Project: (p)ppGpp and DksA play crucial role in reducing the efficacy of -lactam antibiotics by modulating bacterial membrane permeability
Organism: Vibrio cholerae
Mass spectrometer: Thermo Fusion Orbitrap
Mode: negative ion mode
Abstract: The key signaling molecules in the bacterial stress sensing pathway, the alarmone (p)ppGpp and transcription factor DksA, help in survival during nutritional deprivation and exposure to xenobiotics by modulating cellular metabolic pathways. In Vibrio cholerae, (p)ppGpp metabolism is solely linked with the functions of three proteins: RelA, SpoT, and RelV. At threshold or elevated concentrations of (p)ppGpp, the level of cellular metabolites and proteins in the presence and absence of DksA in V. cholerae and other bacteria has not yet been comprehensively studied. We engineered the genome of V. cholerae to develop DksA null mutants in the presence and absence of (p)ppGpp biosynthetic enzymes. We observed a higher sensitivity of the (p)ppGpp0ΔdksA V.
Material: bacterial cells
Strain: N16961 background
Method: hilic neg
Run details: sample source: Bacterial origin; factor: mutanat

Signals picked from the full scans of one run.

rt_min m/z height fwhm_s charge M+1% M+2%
2.47 187.001 5.0e4 12 - - -
2.47 311.099 4.5e4 14 1 10 -
2.50 257.044 4.3e5 35 1 9 34
2.56 279.039 3.2e5 25 - - -
2.62 135.031 1.4e6 27 - - -
2.62 208.964 5.9e4 27 - - -
2.65 302.066 1.7e5 25 1 12 29
2.65 243.062 1.1e5 25 1 12 -
2.65 281.036 1.0e5 25 - - -
2.65 118.931 6.4e4 21 - - -
2.68 128.959 9.1e4 21 - - -
2.71 274.093 8.8e5 11 1 13 -
2.71 310.070 1.0e5 11 - - -
2.71 337.089 6.5e4 11 1 13 -
2.74 324.095 3.8e5 39 1 15 -
2.77 326.111 5.8e4 28 1 13 -
2.80 254.080 2.1e5 9 - - -
2.80 131.035 9.5e4 12 - - -
2.80 256.077 6.9e4 9 - - -
2.80 281.099 5.1e4 7 - - -
2.83 218.103 1.7e6 7 1 9 -
2.83 300.182 6.7e5 7 1 16 -
2.83 160.061 2.9e5 7 - - -
2.83 231.135 5.3e4 7 - - -
2.83 199.038 4.8e4 9 - - -
2.83 99.009 4.7e4 7 - - -
2.86 128.035 2.5e6 7 1 5 -
2.86 146.046 1.3e6 7 - - -
2.86 137.035 4.0e5 7 - - -
2.86 177.040 3.7e5 9 1 6 -
2.86 283.069 3.4e5 5 1 9 -
2.86 229.119 3.3e5 5 - - -
2.86 171.030 2.9e5 9 1 8 -
2.86 187.098 2.5e5 7 1 7 -
2.86 217.119 1.7e5 7 - - -
2.86 75.009 1.6e5 7 - - -
2.86 187.072 1.4e5 7 - - -
2.86 116.035 1.2e5 7 - - -
2.86 359.125 1.0e5 7 1 21 -
2.86 188.093 7.8e4 7 - - -
2.86 211.001 6.8e4 5 - - -
2.86 132.030 6.7e4 5 - - -
2.86 74.025 6.6e4 7 - - -
2.86 161.045 6.5e4 9 - - -
2.86 229.083 6.4e4 5 - - -
2.86 189.040 6.4e4 9 - - -
2.86 257.151 6.4e4 5 - - -
2.86 193.072 5.8e4 7 - - -
2.86 232.083 5.3e4 7 - - -
2.86 93.046 5.0e4 5 - - -
2.86 113.024 4.7e4 9 - - -
2.86 370.235 4.7e4 7 - - -
2.86 144.066 4.6e4 7 - - -
2.89 127.040 4.1e5 7 - - -
2.89 149.045 2.1e5 11 1 6 -
2.89 208.986 1.1e5 7 - - -
2.89 87.009 9.7e4 11 - - -
2.89 258.146 6.2e4 7 - - -
2.89 301.141 5.6e4 9 - - -
2.92 450.359 4.4e5 5 1 26 -
2.92 105.019 3.3e5 12 1 4 -
2.92 436.343 1.0e5 5 - - -
2.92 159.030 5.9e4 9 - - -
2.92 185.057 5.3e4 11 - - -
2.95 215.067 9.6e5 11 1 9 1
2.98 422.328 2.1e6 7 1 26 -
2.98 408.312 4.9e5 5 1 26 -
2.98 398.283 2.1e5 7 1 26 35
2.98 405.312 1.8e5 7 1 27 -
2.98 394.296 9.9e4 7 - - -
2.98 384.268 9.6e4 7 - - -
2.98 374.239 9.1e4 7 - - -
2.98 376.236 6.6e4 7 - - -
3.01 237.092 1.5e5 12 1 8 6
3.01 96.970 7.7e4 18 - - -
3.01 173.082 7.4e4 9 - - -
3.03 110.036 7.0e5 21 1 5 -
3.03 374.328 1.2e5 7 - - -
3.03 165.019 6.2e4 12 1 9 39
3.03 119.947 5.6e4 12 - - -
3.03 163.040 5.6e4 11 - - -
3.06 332.697 6.4e4 20 - - -
3.06 135.921 5.7e4 16 - - -
3.06 334.694 5.5e4 146 - - -
3.06 94.925 5.2e4 16 - - -
3.27 117.019 7.3e6 18 1 5 1
3.27 73.029 7.0e5 18 1 3 -
3.27 273.002 3.1e5 14 1 9 8
3.27 99.009 1.8e5 18 1 5 -
3.27 190.952 1.5e5 21 - - -
3.27 228.908 8.0e4 23 1 6 39
3.27 174.978 7.7e4 21 - - -
3.27 197.808 6.8e4 18 - - -
3.27 346.934 4.8e4 14 - - -
3.30 257.028 1.3e5 16 1 8 -
3.30 218.103 5.8e4 9 - - -
3.30 195.811 5.4e4 25 - - -
3.33 302.841 5.9e4 23 - - -
3.33 238.937 5.0e4 19 - - -
3.54 303.050 6.0e4 25 1 15 34
3.57 118.931 6.4e4 19 - - -
3.60 688.493 3.3e5 12 1 40 -
3.60 267.074 2.8e5 41 1 12 -
3.63 662.477 7.4e5 18 1 38 8
3.63 690.510 9.1e4 19 1 42 9
3.80 150.042 1.5e6 28 1 5 -
3.80 133.015 9.0e4 30 1 5 -
3.80 335.881 5.2e4 28 - - -
3.83 333.884 4.9e4 27 - - -
3.86 300.182 9.3e4 12 1 16 -
3.86 223.975 6.7e4 28 - - -
3.86 297.907 4.8e4 30 - - -
3.89 186.019 1.2e5 30 1 6 -
3.95 477.173 6.4e4 25 1 23 -
3.98 179.056 3.2e5 51 - - -
4.04 101.024 1.7e5 44 1 6 -
4.07 145.014 4.0e5 34 1 6 1
4.07 256.903 5.5e4 34 - - -
4.10 128.959 8.1e4 130 - - -
4.13 118.931 7.6e4 37 - - -
4.19 146.046 1.1e5 9 - - -
4.25 116.928 8.6e4 30 - - -
4.36 258.764 6.3e4 133 - - -
4.42 245.043 6.2e5 21 1 7 2
4.42 243.062 8.2e4 30 - - -
4.45 128.035 2.2e5 9 1 5 -
4.51 116.928 8.2e4 37 - - -
4.57 164.072 2.6e5 32 1 10 -
4.57 118.931 6.4e4 11 - - -
4.63 256.059 3.2e5 39 1 8 33
4.66 283.069 5.3e4 9 - - -
4.69 130.087 7.3e5 32 1 6 -
4.69 215.033 8.9e4 25 1 6 34
4.78 73.029 2.4e5 12 1 5 -
4.78 99.009 6.6e4 11 - - -
4.78 190.952 4.6e4 11 - - -
4.81 117.019 2.5e6 11 1 4 1
4.87 282.085 5.8e5 27 1 11 -
4.87 318.061 2.2e5 23 1 11 32
4.87 244.083 1.9e5 12 1 9 -
4.87 185.046 1.5e5 16 1 9 -
4.87 256.767 5.1e4 126 - - -
4.87 601.153 4.7e4 21 1 29 40
4.90 344.183 5.3e4 16 1 21 -
4.95 97.066 7.9e4 16 1 6 -
4.95 141.056 7.7e4 16 1 6 -
4.98 118.931 5.3e4 46 - - -
5.13 116.928 6.9e4 18 - - -
5.16 160.842 2.6e5 55 1 4 98
5.16 261.055 1.6e5 11 1 12 -
5.16 92.928 1.4e5 130 - - -
5.16 237.062 1.1e5 36 - - -
5.16 257.819 9.1e4 9 - - -
5.16 164.836 8.3e4 46 - - -
5.16 94.925 8.3e4 119 - - -
5.16 255.822 8.1e4 78 - - -
5.16 96.970 6.7e4 64 - - -
5.16 153.868 6.6e4 61 - - -
5.16 215.067 6.0e4 7 - - -
5.25 148.044 1.0e5 20 1 6 -
5.28 115.004 8.5e5 11 1 4 1
5.28 71.014 7.0e4 11 - - -
5.28 188.936 5.6e4 11 - - -
5.34 117.019 1.1e6 13 1 5 1
5.34 73.029 1.0e5 13 - - -
5.34 181.072 7.2e4 13 1 6 -
5.40 217.048 1.3e5 14 1 6 34
5.40 128.959 5.4e4 9 - - -
5.49 215.033 9.2e5 16 1 7 34
5.49 116.072 4.4e5 14 1 6 -
5.49 197.808 2.8e5 32 1 2 49
5.49 195.811 2.2e5 32 1 3 -
5.52 180.067 1.7e5 12 - - -
5.52 958.519 1.1e5 21 2 120 -
5.55 147.030 3.7e5 11 1 5 -
5.55 179.056 2.5e5 18 1 7 -
5.55 129.019 9.9e4 12 - - -
5.55 128.959 4.6e4 27 - - -
5.61 114.056 2.2e5 12 1 4 -
5.61 245.043 1.4e5 9 1 7 -
5.64 217.003 2.3e5 55 1 7 -
5.64 174.041 1.5e5 11 1 6 -
5.67 145.014 1.2e5 9 - - -
5.67 101.024 8.3e4 30 - - -
5.67 202.987 4.8e4 64 - - -
5.70 94.925 5.7e4 7 - - -
5.73 127.001 1.5e5 73 - - -
5.73 201.026 5.0e4 55 - - -
5.76 257.078 2.3e5 7 1 12 -
5.79 132.946 9.1e4 53 - - -
5.79 89.024 8.1e4 105 - - -
5.79 116.972 5.8e4 34 - - -
5.79 237.062 5.5e4 16 - - -
5.79 94.925 4.8e4 9 - - -
5.82 259.130 5.9e4 9 1 12 -
5.85 352.997 4.7e4 7 - - -
5.88 157.994 6.7e4 112 - - -
5.90 147.030 4.2e5 7 1 5 -
5.90 403.556 1.4e5 9 1 5 -
5.90 129.019 1.3e5 9 - - -
